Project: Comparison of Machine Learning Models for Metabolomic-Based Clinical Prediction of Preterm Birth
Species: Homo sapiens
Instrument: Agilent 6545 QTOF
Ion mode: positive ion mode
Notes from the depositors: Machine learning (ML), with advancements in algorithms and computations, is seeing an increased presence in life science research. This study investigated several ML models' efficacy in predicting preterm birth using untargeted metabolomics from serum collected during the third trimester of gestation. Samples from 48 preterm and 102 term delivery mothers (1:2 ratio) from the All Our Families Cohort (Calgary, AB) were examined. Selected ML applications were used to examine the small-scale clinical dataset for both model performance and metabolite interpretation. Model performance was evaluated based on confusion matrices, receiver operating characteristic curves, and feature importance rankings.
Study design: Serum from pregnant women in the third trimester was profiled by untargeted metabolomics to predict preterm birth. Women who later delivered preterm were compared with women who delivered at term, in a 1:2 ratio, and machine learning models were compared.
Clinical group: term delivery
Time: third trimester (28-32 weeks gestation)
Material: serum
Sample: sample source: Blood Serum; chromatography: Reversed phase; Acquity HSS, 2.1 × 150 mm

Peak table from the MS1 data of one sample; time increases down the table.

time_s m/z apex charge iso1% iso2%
270 254.136 7.1e2 - - -
270 583.823 5.7e2 - - -
270 344.193 1.2e3 - - -
271 511.286 1.3e3 - - -
271 175.074 1.0e3 - - -
271 849.489 9.2e2 - - -
271 260.154 6.6e2 - - -
271 257.979 4.8e2 - - -
271 120.080 1.4e3 - - -
272 731.407 8.7e2 - - -
272 191.997 6.8e2 - - -
272 504.277 5.4e2 - - -
272 186.112 4.9e2 - - -
272 530.823 1.3e3 2 66 -
272 562.312 8.3e2 - - -
272 694.380 6.7e2 - - -
272 553.809 5.2e2 - - -
272 541.814 9.5e2 - - -
273 568.789 1.0e3 2 41 -
273 617.846 9.6e2 2 43 -
273 749.419 9.5e2 - - -
273 609.342 8.1e2 - - -
273 538.821 7.2e2 - - -
273 301.150 6.5e2 - - -
273 858.484 5.9e2 - - -
273 732.410 5.1e2 - - -
273 552.806 1.5e3 - - -
273 561.810 1.4e3 - - -
273 560.806 7.3e2 - - -
273 568.537 6.7e2 2 76 -
273 549.807 6.3e2 - - -
273 559.812 5.5e2 - - -
273 568.816 5.2e2 2 81 -
273 491.320 4.9e2 - - -
273 608.340 2.0e3 2 49 -
273 959.555 1.3e3 1 52 -
273 542.315 7.2e2 - - -
273 166.086 5.8e2 - - -
274 985.570 2.3e3 1 56 -
274 617.344 1.4e3 - - -
274 857.486 8.6e2 - - -
274 596.289 7.6e2 - - -
274 253.141 5.3e2 - - -
274 210.109 2.6e3 - - -
274 269.098 2.5e3 - - -
274 229.106 2.3e3 - - -
274 313.664 1.2e3 2 33 -
274 163.549 5.6e2 - - -
274 597.849 5.5e2 - - -
274 248.125 2.1e3 - - -
274 294.690 1.4e3 2 40 -
274 213.073 7.7e2 - - -
275 170.118 7.7e2 - - -
275 695.333 7.3e2 - - -
275 596.622 6.0e2 - - -
275 218.174 2.5e3 1 13 -
275 586.357 1.3e3 - - -
275 129.091 6.4e2 - - -
275 224.127 8.0e2 - - -
276 257.135 2.5e3 1 14 -
276 358.209 1.8e3 1 22 -
276 616.341 7.2e2 - - -
276 323.122 5.9e2 - - -
276 760.435 5.1e2 - - -
276 283.164 8.8e2 - - -
276 273.130 7.2e2 - - -
276 199.131 8.6e2 - - -
276 476.267 7.3e2 - - -
276 777.447 6.7e2 - - -
276 605.340 5.6e2 2 68 -
276 123.080 5.2e2 - - -
276 793.445 4.8e2 - - -
277 586.858 7.1e2 - - -
277 402.234 2.7e3 1 21 -
277 347.166 1.2e3 - - -
277 209.078 2.1e3 - - -
277 193.083 1.1e3 - - -
277 481.275 9.0e2 1 42 -
277 239.070 8.9e2 - - -
277 642.390 7.2e2 - - -
278 124.036 1.6e3 - - -
278 117.549 1.5e3 - - -
278 58.065 5.2e2 - - -
278 331.209 2.0e3 1 17 -
278 664.376 1.4e3 1 35 -
278 128.107 1.3e3 - - -
278 150.089 1.2e3 - - -
278 149.096 8.2e2 - - -
278 227.089 7.0e2 - - -
278 774.449 6.8e2 - - -
278 211.142 6.4e2 - - -
278 616.839 5.7e2 - - -
278 220.094 5.6e2 - - -
278 451.249 7.2e2 - - -
278 842.475 6.6e2 1 64 -
279 144.549 3.1e3 - - -
279 239.088 2.2e3 - - -
279 221.078 1.0e3 - - -
279 145.100 8.8e2 - - -
279 153.554 8.1e2 - - -
279 652.882 6.7e2 - - -
279 623.354 6.6e2 - - -
279 246.101 6.2e2 - - -
279 104.043 6.1e2 - - -
279 888.515 5.9e2 - - -
279 968.554 5.9e2 - - -
279 930.548 2.6e3 1 32 -
279 311.079 1.7e3 1 17 -
279 469.276 1.3e3 1 38 -
279 641.891 1.0e3 - - -
279 203.044 9.7e2 - - -
279 265.103 7.5e2 - - -
279 173.096 6.9e2 - - -
279 805.449 6.0e2 - - -
279 119.086 5.8e2 - - -
279 694.891 5.7e2 2 108 -
279 98.975 5.3e2 - - -
279 196.098 4.9e2 - - -
279 719.408 1.9e3 - - -
279 673.380 9.6e2 - - -
279 660.873 5.8e2 2 77 -
279 192.101 5.1e2 - - -
280 663.874 1.5e3 1 48 -
280 234.123 1.1e3 - - -
280 615.346 6.6e2 - - -
280 139.075 6.6e2 - - -
280 145.050 5.0e2 - - -
280 622.355 9.0e2 - - -
280 527.315 6.8e2 - - -
280 174.104 5.7e2 - - -
280 538.814 4.8e2 - - -
281 719.909 1.2e3 - - -
281 233.114 9.3e2 - - -
281 750.425 8.9e2 - - -
281 120.531 5.8e2 - - -
281 183.062 3.2e3 - - -
281 205.044 8.9e2 - - -
281 679.390 5.1e2 - - -
281 689.397 4.8e2 - - -
281 697.424 7.9e2 2 76 -
281 400.219 7.0e2 - - -
281 753.453 5.9e2 - - -
281 369.197 5.2e2 - - -
281 708.916 4.9e2 - - -
282 207.099 1.2e3 - - -
282 420.294 7.8e2 - - -
282 671.875 7.7e2 2 90 -
282 427.740 6.0e2 - - -
282 699.440 1.3e3 1 39 -
282 672.878 1.3e3 - - -
282 261.156 1.0e3 - - -
282 734.421 7.1e2 - - -
282 531.800 6.4e2 2 84 -
282 256.095 5.7e2 - - -
282 163.549 3.1e3 2 13 -
282 283.151 2.2e3 - - -
282 728.413 1.5e3 2 66 -
282 350.224 1.4e3 2 52 -
282 207.064 6.4e2 - - -
282 285.064 5.8e2 - - -
282 750.928 5.5e2 - - -
282 716.408 4.9e2 - - -
283 257.135 2.2e3 - - -
283 727.410 9.9e2 2 85 -
283 291.080 9.7e2 - - -
283 587.336 9.1e2 - - -
283 244.084 7.0e2 - - -
283 169.086 6.4e2 - - -
283 189.059 6.2e2 - - -
283 726.915 5.8e2 - - -
283 953.543 5.0e2 - - -
283 885.514 4.9e2 - - -
283 471.736 2.5e3 2 59 -
283 143.036 1.4e3 - - -
283 250.143 6.5e2 - - -
283 211.131 5.1e2 - - -
283 279.119 5.0e2 - - -
283 143.118 5.0e2 - - -
283 569.313 2.7e3 1 29 -
283 775.444 1.6e3 1 34 -
283 679.885 6.5e2 2 93 -
283 559.263 5.4e2 - - -
284 335.135 3.3e3 1 19 -
284 103.054 1.2e3 - - -
284 735.921 5.2e2 - - -
284 720.411 9.1e2 - - -
284 805.960 6.9e2 2 116 -
284 753.456 5.8e2 - - -
284 677.397 3.3e3 1 39 -
284 783.946 1.4e3 2 84 -
284 774.942 1.2e3 1 73 -
284 452.735 8.9e2 2 61 -
284 733.423 8.1e2 - - -
284 916.527 4.9e2 - - -
285 219.099 1.6e3 - - -
285 839.983 1.2e3 - - -
285 670.881 5.9e2 - - -
285 323.122 5.5e2 - - -
285 587.836 5.2e2 2 83 -
285 830.476 1.5e3 1 61 -
285 216.099 1.0e3 - - -
285 726.414 8.4e2 - - -
285 752.957 5.0e2 - - -
285 923.433 5.0e2 - - -
285 411.495 2.9e3 3 62 -
285 320.463 1.5e3 3 58 -
285 480.191 1.2e3 2 47 -
285 791.456 6.9e2 - - -
285 619.746 6.9e2 - - -
285 343.135 6.8e2 - - -
285 861.995 6.7e2 - - -
285 810.503 4.9e2 - - -
286 616.739 1.6e3 2 51 -
286 943.410 7.6e2 1 62 -
286 307.114 4.8e2 - - -
286 383.129 2.7e3 1 17 -
286 405.758 1.3e3 2 55 -
286 838.978 7.9e2 - - -
286 238.142 5.5e2 - - -
286 424.732 5.4e2 - - -
286 502.309 5.1e2 - - -
286 414.234 1.2e3 - - -
286 592.345 1.2e3 1 46 -
286 782.944 9.1e2 2 85 -
286 253.140 7.0e2 - - -
286 283.114 6.9e2 - - -
286 451.216 4.9e2 - - -
287 363.478 2.6e3 3 53 -
287 544.711 1.9e3 2 45 -
287 536.729 1.8e3 2 54 -
287 643.371 6.3e2 - - -
287 830.978 1.1e3 - - -
287 565.239 1.0e3 2 42 -
287 218.115 7.5e2 - - -
287 835.494 6.1e2 - - -
287 131.001 5.8e2 - - -
287 251.174 2.2e3 - - -
287 382.484 2.1e3 3 55 -
287 573.223 1.5e3 2 53 -
287 839.481 1.5e3 1 52 -
287 121.088 9.9e2 - - -
287 790.953 6.6e2 - - -
287 261.065 5.5e2 - - -
288 255.120 3.4e3 1 13 -
288 126.091 3.4e3 - - -
288 239.088 1.4e3 - - -
288 391.192 9.8e2 - - -
288 838.479 9.1e2 - - -
288 416.749 7.1e2 2 57 -
288 642.869 7.1e2 - - -
288 781.949 6.0e2 - - -
288 789.950 5.3e2 - - -
288 273.123 4.9e2 - - -
288 761.455 4.8e2 - - -
288 749.448 4.8e2 - - -
288 638.381 6.5e2 - - -
288 432.245 5.9e2 - - -
288 126.592 5.3e2 - - -
288 345.150 1.3e3 - - -
288 791.798 7.9e2 - - -
288 698.904 6.0e2 - - -
289 253.104 2.9e3 1 13 -
289 449.837 1.7e3 3 77 -
289 685.102 1.6e3 2 43 -
289 886.010 9.3e2 1 79 34
289 677.260 6.7e2 2 72 -
289 902.020 6.0e2 - - -
289 790.456 5.6e2 - - -
289 792.198 5.3e2 - - -
289 211.143 4.9e2 - - -
289 161.057 4.9e2 - - -
289 663.386 4.8e2 - - -
289 269.135 3.1e3 1 16 -
289 306.205 1.7e3 1 22 -
289 886.389 1.4e3 1 33 -
289 674.252 1.1e3 2 82 -
289 894.013 9.2e2 - - -
289 896.018 6.3e2 - - -
289 913.134 5.2e2 - - -
289 451.680 1.8e3 2 50 -
289 301.456 1.5e3 3 52 -
289 895.516 1.2e3 - - -
289 684.852 1.0e3 2 131 -
289 754.438 7.5e2 2 53 -
289 215.125 6.4e2 - - -
289 946.559 4.9e2 - - -
290 886.512 1.3e3 2 58 -
290 565.227 8.9e2 2 69 -
290 318.164 8.3e2 - - -
290 791.997 6.8e2 - - -
290 576.218 6.3e2 2 55 -
290 846.988 5.5e2 - - -
290 576.350 5.1e2 3 101 -
290 197.078 5.0e2 - - -
290 676.669 2.0e3 3 121 -
290 950.549 1.4e3 2 73 -
290 580.345 1.3e3 1 43 -
290 613.339 1.1e3 1 34 -
290 894.512 8.2e2 2 144 -
290 698.405 7.9e2 - - -
290 272.184 5.4e2 - - -
290 172.133 5.3e2 - - -
290 788.465 2.0e3 1 56 -
290 144.549 8.9e2 - - -
290 655.534 7.9e2 - - -
290 311.079 7.6e2 - - -
290 153.554 6.3e2 - - -
290 161.096 5.3e2 - - -
290 956.556 5.1e2 - - -
291 123.080 1.4e3 - - -
291 201.111 1.4e3 - - -
291 917.027 7.3e2 2 98 -
291 837.482 7.0e2 2 92 -
291 753.938 6.6e2 - - -
291 749.447 6.2e2 - - -
291 655.935 6.0e2 - - -
291 483.775 5.8e2 - - -
291 973.064 5.4e2 - - -
291 957.573 2.8e3 - - -
291 538.808 1.2e3 1 27 -
291 455.261 1.2e3 - - -
291 224.125 6.6e2 - - -
291 528.318 6.2e2 - - -
291 893.018 5.1e2 - - -
291 263.086 4.9e2 - - -
291 941.544 1.4e3 2 75 -
291 461.292 1.2e3 - - -
291 151.075 6.4e2 - - -
291 95.086 6.1e2 - - -
291 655.334 6.0e2 - - -
291 848.505 5.8e2 1 54 -
291 183.101 5.3e2 - - -
291 810.476 5.2e2 - - -
292 472.283 8.2e2 - - -
292 997.078 6.9e2 2 154 -
292 819.416 5.6e2 - - -
292 483.274 1.1e3 1 29 -
292 655.734 1.1e3 - - -
292 297.179 9.1e2 - - -
293 225.109 2.9e3 - - -
293 958.574 1.5e3 - - -
293 951.551 7.8e2 - - -
293 949.053 6.3e2 2 132 -
293 355.210 5.4e2 - - -
293 317.155 9.8e2 - - -
293 819.164 5.9e2 - - -
293 372.224 1.7e3 - - -
293 902.523 7.3e2 - - -
293 865.006 7.2e2 2 96 -
294 352.164 2.8e3 1 18 -
294 809.472 8.0e2 2 77 -
294 461.793 7.2e2 - - -
294 315.139 7.1e2 - - -
294 845.489 6.3e2 - - -
294 257.135 5.6e2 - - -
294 692.412 5.5e2 - - -
294 650.733 5.1e2 3 60 -
294 140.107 1.7e3 - - -
294 162.089 9.2e2 - - -
294 321.130 5.1e2 - - -
294 181.084 2.3e3 - - -
294 153.055 1.8e3 - - -
294 539.312 1.1e3 - - -
295 239.125 3.1e3 1 12 -
295 899.532 1.2e3 1 66 -
295 348.206 1.2e3 - - -
295 703.412 1.1e3 1 57 -
295 594.844 1.0e3 - - -
295 517.327 7.0e2 - - -
295 948.550 6.2e2 - - -
295 182.087 6.0e2 - - -
295 860.513 5.1e2 - - -
295 687.415 5.0e2 3 85 -
295 583.350 6.0e2 2 78 -
295 844.490 5.8e2 - - -
295 649.876 1.4e3 - - -
295 527.817 8.8e2 - - -
295 572.861 6.6e2 2 45 -
295 543.313 6.1e2 - - -
295 921.542 5.6e2 - - -
295 601.350 4.9e2 2 59 -
296 594.344 1.5e3 - - -
296 182.190 8.0e2 - - -
296 297.093 5.6e2 - - -
296 243.119 1.6e3 - - -
296 486.189 1.0e3 2 54 -
296 971.370 8.2e2 1 45 -
296 657.377 6.2e2 1 61 -
296 268.151 5.6e2 - - -
296 199.094 1.2e3 - - -
297 217.154 3.2e3 1 14 -
297 516.826 1.1e3 - - -
297 340.176 7.9e2 2 40 -
297 627.894 7.5e2 - - -
297 650.879 4.8e2 - - -
297 383.195 9.0e2 1 31 -
297 345.187 5.0e2 - - -
297 976.073 4.8e2 - - -
297 169.086 7.3e2 - - -
297 178.086 6.6e2 - - -
